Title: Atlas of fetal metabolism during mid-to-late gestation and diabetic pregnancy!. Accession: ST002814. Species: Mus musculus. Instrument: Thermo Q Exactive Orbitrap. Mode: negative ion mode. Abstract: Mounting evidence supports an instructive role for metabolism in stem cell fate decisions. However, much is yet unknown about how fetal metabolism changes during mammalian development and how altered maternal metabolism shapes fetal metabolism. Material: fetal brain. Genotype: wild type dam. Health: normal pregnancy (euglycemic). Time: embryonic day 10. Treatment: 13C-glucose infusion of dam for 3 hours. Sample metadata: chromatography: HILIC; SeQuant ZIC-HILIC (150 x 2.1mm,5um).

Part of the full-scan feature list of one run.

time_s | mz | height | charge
448 | 195.021 | 6.0e4 | -
448 | 239.080 | 4.9e4 | -
448 | 369.065 | 4.2e4 | -
448 | 73.567 | 4.1e4 | -
451 | 145.054 | 2.4e5 | -
451 | 114.018 | 2.1e5 | -
451 | 279.075 | 1.6e5 | -
451 | 167.042 | 1.5e5 | -
451 | 291.129 | 1.2e5 | -
451 | 323.071 | 9.1e4 | -
451 | 771.117 | 8.8e4 | -
451 | 305.061 | 7.4e4 | -
451 | 238.019 | 6.8e4 | -
451 | 132.041 | 5.7e4 | -
451 | 175.059 | 5.4e4 | -
451 | 175.005 | 4.6e4 | -
451 | 171.101 | 4.3e4 | -
451 | 356.148 | 4.3e4 | -
451 | 388.079 | 3.6e4 | -
454 | 188.102 | 2.1e5 | -
454 | 365.133 | 1.5e5 | 1
454 | 321.128 | 1.2e5 | -
454 | 350.047 | 1.1e5 | -
454 | 202.118 | 7.1e4 | -
454 | 357.044 | 6.9e4 | -
454 | 249.053 | 6.7e4 | -
454 | 277.114 | 6.2e4 | -
454 | 259.056 | 5.6e4 | -
454 | 95.023 | 5.4e4 | -
454 | 366.066 | 5.0e4 | -
454 | 313.118 | 3.6e4 | -
454 | 155.057 | 2.8e4 | -
454 | 163.059 | 2.4e4 | -
456 | 220.072 | 2.8e5 | -
456 | 385.060 | 2.1e5 | -
456 | 129.037 | 1.8e5 | -
456 | 382.548 | 1.5e5 | -
456 | 482.106 | 1.2e5 | -
456 | 394.097 | 1.0e5 | -
456 | 453.071 | 9.6e4 | -
456 | 196.027 | 7.4e4 | -
456 | 254.697 | 7.3e4 | -
456 | 412.029 | 5.1e4 | -
456 | 533.102 | 3.4e4 | -
456 | 164.996 | 3.4e4 | -
459 | 217.081 | 2.3e5 | -
459 | 306.013 | 1.2e5 | -
459 | 766.104 | 1.0e5 | -
459 | 481.098 | 8.3e4 | -
459 | 337.076 | 8.0e4 | -
459 | 295.092 | 5.8e4 | -
459 | 339.061 | 5.3e4 | -
459 | 377.000 | 4.0e4 | -
459 | 278.247 | 2.7e4 | -
459 | 227.991 | 2.4e4 | -
463 | 613.157 | 2.8e5 | 1
463 | 328.057 | 2.1e5 | -
463 | 338.071 | 2.1e5 | 1
463 | 521.129 | 2.0e5 | -
463 | 272.088 | 1.7e5 | -
463 | 264.108 | 1.7e5 | -
463 | 324.092 | 1.7e5 | -
463 | 322.076 | 1.6e5 | -
463 | 263.008 | 1.1e5 | -
463 | 193.034 | 8.7e4 | -
463 | 153.531 | 8.4e4 | -
463 | 390.078 | 7.9e4 | -
463 | 76.519 | 7.8e4 | -
463 | 74.023 | 7.1e4 | -
463 | 276.109 | 6.8e4 | -
463 | 271.059 | 6.7e4 | -
463 | 498.101 | 5.7e4 | -
465 | 130.040 | 3.0e5 | -
465 | 306.093 | 2.2e5 | -
465 | 307.113 | 2.2e5 | -
465 | 146.022 | 2.1e5 | -
465 | 306.089 | 2.0e5 | -
465 | 328.126 | 1.9e5 | -
465 | 286.059 | 1.3e5 | 1
465 | 444.170 | 1.2e5 | -
465 | 302.098 | 8.5e4 | -
465 | 305.931 | 8.3e4 | -
465 | 313.127 | 8.1e4 | -
465 | 306.001 | 6.9e4 | -
465 | 359.166 | 6.6e4 | -
465 | 341.107 | 6.4e4 | -
465 | 182.990 | 6.1e4 | -
465 | 314.110 | 6.0e4 | -
465 | 129.539 | 5.8e4 | -
465 | 193.025 | 5.4e4 | -
465 | 365.049 | 4.0e4 | -
465 | 143.044 | 3.5e4 | -
465 | 292.079 | 3.5e4 | -
468 | 148.031 | 1.4e5 | -
468 | 361.099 | 1.3e5 | 1
468 | 96.956 | 1.2e5 | -
468 | 292.066 | 1.2e5 | -
468 | 244.158 | 1.0e5 | -
468 | 147.095 | 9.5e4 | -
468 | 103.997 | 8.9e4 | -
468 | 148.098 | 8.7e4 | -
468 | 819.257 | 8.4e4 | -
468 | 144.065 | 7.6e4 | -
468 | 288.065 | 6.2e4 | -
468 | 301.980 | 6.0e4 | -
468 | 135.539 | 5.6e4 | -
468 | 183.028 | 5.3e4 | -
468 | 189.039 | 4.3e4 | -
468 | 317.086 | 4.1e4 | -
468 | 160.005 | 3.6e4 | -
468 | 186.024 | 3.5e4 | -
468 | 303.120 | 2.0e4 | -
471 | 146.020 | 2.7e5 | -
471 | 293.098 | 2.4e5 | -
471 | 119.033 | 2.1e5 | -
471 | 146.035 | 1.8e5 | -
471 | 152.000 | 1.7e5 | -
471 | 204.050 | 1.5e5 | -
471 | 244.047 | 1.4e5 | -
471 | 145.998 | 1.2e5 | -
471 | 148.072 | 1.2e5 | -
471 | 315.079 | 9.3e4 | -
471 | 287.100 | 9.0e4 | -
471 | 544.164 | 8.8e4 | -
471 | 144.005 | 8.7e4 | -
471 | 301.113 | 8.4e4 | -
471 | 244.005 | 6.3e4 | -
471 | 672.204 | 5.7e4 | -
471 | 99.043 | 5.5e4 | -
471 | 148.026 | 4.8e4 | -
471 | 140.010 | 3.5e4 | -
471 | 243.061 | 3.5e4 | -
471 | 127.997 | 3.2e4 | -
471 | 217.013 | 2.7e4 | -
471 | 224.081 | 2.4e4 | -
474 | 168.026 | 2.7e5 | 1
474 | 104.061 | 2.1e5 | -
474 | 96.978 | 2.0e5 | -
474 | 244.044 | 1.9e5 | -
474 | 244.101 | 1.9e5 | -
474 | 695.240 | 1.7e5 | -
474 | 337.126 | 1.6e5 | -
474 | 200.055 | 1.6e5 | -
474 | 226.047 | 1.5e5 | -
474 | 244.019 | 1.4e5 | -
474 | 245.055 | 1.4e5 | -
474 | 147.054 | 1.4e5 | -
474 | 842.293 | 1.3e5 | 1
474 | 294.101 | 1.1e5 | -
474 | 242.078 | 1.1e5 | -
474 | 96.942 | 1.1e5 | -
474 | 478.169 | 9.2e4 | -
474 | 247.092 | 8.9e4 | -
474 | 149.048 | 8.1e4 | -
474 | 351.092 | 7.5e4 | -
474 | 357.132 | 6.3e4 | -
474 | 423.028 | 6.0e4 | -
474 | 182.084 | 5.8e4 | -
474 | 107.044 | 4.9e4 | -
474 | 158.125 | 4.0e4 | -
474 | 72.007 | 3.8e4 | -
474 | 127.075 | 3.7e4 | -
474 | 138.978 | 3.3e4 | -
474 | 183.054 | 3.0e4 | -
477 | 659.228 | 3.0e5 | 1
477 | 146.052 | 2.9e5 | -
477 | 476.162 | 2.4e5 | 1
477 | 548.187 | 2.4e5 | 1
477 | 294.049 | 1.6e5 | -
477 | 512.175 | 1.4e5 | -
477 | 258.037 | 9.3e4 | -
477 | 180.950 | 9.3e4 | -
477 | 295.104 | 9.2e4 | -
477 | 154.025 | 8.9e4 | -
477 | 218.034 | 8.4e4 | -
477 | 257.089 | 8.2e4 | -
477 | 167.033 | 7.7e4 | -
477 | 209.068 | 7.3e4 | -
477 | 182.971 | 7.0e4 | -
477 | 441.102 | 5.5e4 | -
477 | 243.074 | 5.5e4 | -
477 | 408.128 | 5.4e4 | -
477 | 105.064 | 5.2e4 | -
477 | 878.305 | 5.1e4 | -
477 | 266.040 | 4.9e4 | -
477 | 349.118 | 4.8e4 | -
477 | 250.092 | 4.3e4 | -
477 | 156.065 | 4.1e4 | -
477 | 316.082 | 3.9e4 | -
477 | 169.085 | 3.6e4 | -
477 | 311.167 | 3.4e4 | -
477 | 100.039 | 3.0e4 | -
480 | 146.033 | 2.6e5 | -
480 | 174.045 | 1.8e5 | -
480 | 146.060 | 1.3e5 | -
480 | 96.971 | 1.3e5 | -
480 | 343.089 | 1.2e5 | -
480 | 283.103 | 1.1e5 | -
480 | 490.177 | 8.2e4 | -
480 | 267.072 | 4.3e4 | -
480 | 157.085 | 3.8e4 | -
480 | 102.062 | 3.5e4 | -
480 | 110.023 | 2.4e4 | -
483 | 174.023 | 1.5e5 | -
483 | 178.053 | 1.5e5 | -
483 | 146.032 | 1.5e5 | -
483 | 673.243 | 1.0e5 | 1
483 | 174.052 | 8.5e4 | -
483 | 526.190 | 7.4e4 | -
483 | 213.015 | 6.9e4 | -
483 | 244.012 | 6.4e4 | -
483 | 174.019 | 6.4e4 | -
483 | 218.029 | 5.7e4 | -
483 | 160.037 | 5.6e4 | -
483 | 132.018 | 4.8e4 | -
483 | 209.008 | 3.8e4 | -
483 | 117.054 | 2.8e4 | -
483 | 254.247 | 2.5e4 | -
483 | 182.979 | 2.4e4 | -
486 | 334.124 | 2.5e5 | -
486 | 175.036 | 2.2e5 | -
486 | 156.028 | 2.1e5 | -
486 | 131.081 | 1.6e5 | -
486 | 177.039 | 1.0e5 | -
486 | 382.098 | 8.5e4 | -
486 | 182.954 | 7.7e4 | -
486 | 357.105 | 7.0e4 | -
486 | 133.025 | 7.0e4 | -
486 | 317.111 | 5.3e4 | -
486 | 96.994 | 4.3e4 | -
486 | 272.052 | 3.8e4 | -
486 | 161.057 | 3.7e4 | -
486 | 173.091 | 3.1e4 | -
489 | 315.094 | 3.0e5 | 1
489 | 174.064 | 3.0e5 | -
489 | 397.128 | 1.7e5 | -
489 | 247.038 | 1.6e5 | -
489 | 283.097 | 1.6e5 | -
489 | 174.099 | 1.4e5 | -
489 | 132.034 | 1.3e5 | -
489 | 321.086 | 1.1e5 | -
489 | 132.011 | 9.8e4 | -
489 | 132.033 | 8.9e4 | -
489 | 243.097 | 8.6e4 | -
489 | 182.041 | 8.2e4 | -
489 | 132.068 | 7.2e4 | -
489 | 296.080 | 6.5e4 | -
489 | 301.064 | 6.2e4 | -
489 | 191.007 | 5.4e4 | -
489 | 278.050 | 5.0e4 | -
489 | 144.011 | 3.0e4 | -
489 | 269.088 | 2.9e4 | -
489 | 182.996 | 2.6e4 | -
489 | 185.153 | 2.2e4 | -
492 | 131.033 | 2.6e5 | -
492 | 115.038 | 1.4e5 | -
492 | 173.978 | 1.1e5 | -
492 | 374.084 | 1.1e5 | -
492 | 392.094 | 8.3e4 | -
492 | 236.076 | 6.8e4 | -
492 | 131.988 | 6.3e4 | -
492 | 401.013 | 5.9e4 | -
492 | 191.025 | 5.5e4 | -
492 | 157.012 | 3.9e4 | -
492 | 337.076 | 3.3e4 | -
492 | 191.033 | 3.0e4 | -
492 | 141.090 | 2.6e4 | -
495 | 181.013 | 2.6e5 | 1
495 | 99.007 | 2.4e5 | -
495 | 384.076 | 2.0e5 | 1
495 | 162.039 | 1.4e5 | -
495 | 154.010 | 7.9e4 | -
495 | 130.997 | 7.2e4 | -
495 | 149.032 | 6.8e4 | -
495 | 208.045 | 6.4e4 | -
495 | 620.134 | 6.4e4 | -
495 | 304.043 | 5.9e4 | -
495 | 670.163 | 5.1e4 | -
495 | 498.101 | 4.6e4 | -
495 | 144.028 | 3.1e4 | -
495 | 137.023 | 3.0e4 | -
495 | 241.216 | 2.4e4 | -
495 | 205.158 | 2.2e4 | -
495 | 185.080 | 2.2e4 | -
495 | 113.059 | 2.2e4 | -
499 | 304.059 | 2.0e5 | -
499 | 337.039 | 1.9e5 | -
499 | 260.022 | 1.8e5 | -
499 | 558.061 | 1.1e5 | 1
499 | 496.085 | 9.2e4 | -
499 | 490.107 | 7.6e4 | -
499 | 549.097 | 6.7e4 | -
499 | 162.021 | 4.2e4 | -
499 | 354.070 | 3.2e4 | -
499 | 492.114 | 3.1e4 | -
499 | 206.011 | 3.0e4 | -
499 | 194.028 | 2.7e4 | -
502 | 355.050 | 1.7e5 | -
502 | 280.102 | 1.7e5 | -
502 | 203.066 | 1.1e5 | -
502 | 83.012 | 1.1e5 | -
502 | 191.047 | 1.0e5 | -
502 | 191.009 | 1.0e5 | -
502 | 191.087 | 5.5e4 | -
502 | 152.979 | 5.0e4 | -
502 | 408.044 | 4.7e4 | -
502 | 80.973 | 4.2e4 | -
502 | 147.076 | 4.0e4 | -
502 | 313.002 | 3.8e4 | -
502 | 443.011 | 3.8e4 | -
502 | 191.030 | 3.6e4 | -
502 | 294.992 | 3.3e4 | -
502 | 227.991 | 3.0e4 | -
502 | 213.000 | 2.7e4 | -
502 | 190.982 | 2.7e4 | -
502 | 207.050 | 2.6e4 | -
502 | 94.991 | 2.3e4 | -
502 | 147.003 | 1.9e4 | -
505 | 427.051 | 1.9e5 | -
505 | 409.041 | 1.8e5 | -
505 | 191.011 | 8.8e4 | -
505 | 229.081 | 6.7e4 | -
505 | 391.030 | 6.5e4 | -
505 | 698.132 | 6.4e4 | -
505 | 191.090 | 5.2e4 | -
505 | 209.018 | 4.7e4 | -
505 | 190.948 | 4.6e4 | -
505 | 426.052 | 4.4e4 | -
505 | 387.076 | 3.3e4 | -
505 | 129.000 | 3.2e4 | -
505 | 399.041 | 3.1e4 | -
505 | 390.979 | 2.8e4 | -
505 | 208.993 | 2.7e4 | -
505 | 142.997 | 1.7e4 | -
505 | 371.045 | 1.6e4 | -
508 | 632.097 | 1.9e5 | -
508 | 211.024 | 1.2e5 | -
508 | 393.092 | 1.2e5 | -
508 | 248.040 | 7.9e4 | -
508 | 210.060 | 7.8e4 | -
508 | 210.019 | 7.5e4 | -
508 | 515.053 | 6.8e4 | -
508 | 326.036 | 6.2e4 | -
508 | 533.063 | 6.1e4 | -
508 | 517.109 | 5.8e4 | -
508 | 190.987 | 5.7e4 | -
508 | 147.007 | 5.2e4 | -
508 | 224.022 | 4.1e4 | -
508 | 367.050 | 4.1e4 | -
508 | 421.114 | 3.9e4 | -
508 | 172.956 | 3.8e4 | -
508 | 789.137 | 3.6e4 | -
508 | 146.981 | 3.4e4 | -
508 | 417.049 | 3.2e4 | -
508 | 265.985 | 3.0e4 | -
508 | 288.004 | 2.9e4 | -
508 | 279.034 | 2.8e4 | -
508 | 328.043 | 2.6e4 | -
508 | 327.040 | 2.5e4 | -
508 | 188.018 | 2.0e4 | -
512 | 611.087 | 2.9e5 | -
512 | 817.106 | 2.6e5 | 1
512 | 258.037 | 2.5e5 | -
512 | 120.979 | 2.4e5 | -
512 | 232.009 | 2.4e5 | -
512 | 130.060 | 1.9e5 | -
512 | 178.033 | 1.8e5 | -
512 | 171.039 | 1.5e5 | -
512 | 628.053 | 9.3e4 | 1
512 | 182.954 | 6.7e4 | -
512 | 305.542 | 6.6e4 | -
512 | 443.044 | 6.6e4 | -
512 | 189.050 | 6.5e4 | -
512 | 839.088 | 5.6e4 | 1
512 | 508.058 | 4.6e4 | -
512 | 151.519 | 2.8e4 | -
512 | 204.997 | 2.6e4 | -
512 | 616.146 | 2.3e4 | -
515 | 273.037 | 2.8e5 | 1
515 | 149.035 | 2.2e5 | -
515 | 613.136 | 2.1e5 | 1
515 | 637.055 | 1.9e5 | 1
515 | 73.028 | 1.3e5 | -
515 | 253.049 | 1.1e5 | -
515 | 465.999 | 1.1e5 | 1
515 | 606.122 | 8.4e4 | -
515 | 361.016 | 8.2e4 | -
515 | 606.111 | 7.3e4 | -
515 | 379.026 | 5.8e4 | -
515 | 168.989 | 5.1e4 | -
515 | 401.004 | 2.2e4 | -
515 | 105.934 | 2.2e4 | -
515 | 134.959 | 1.7e4 | -
515 | 281.247 | 1.6e4 | -
518 | 115.049 | 2.5e5 | -
518 | 346.054 | 2.1e5 | 1
518 | 429.030 | 2.0e5 | 1
518 | 382.043 | 1.3e5 | -
518 | 431.036 | 1.1e5 | -
518 | 400.053 | 9.5e4 | -
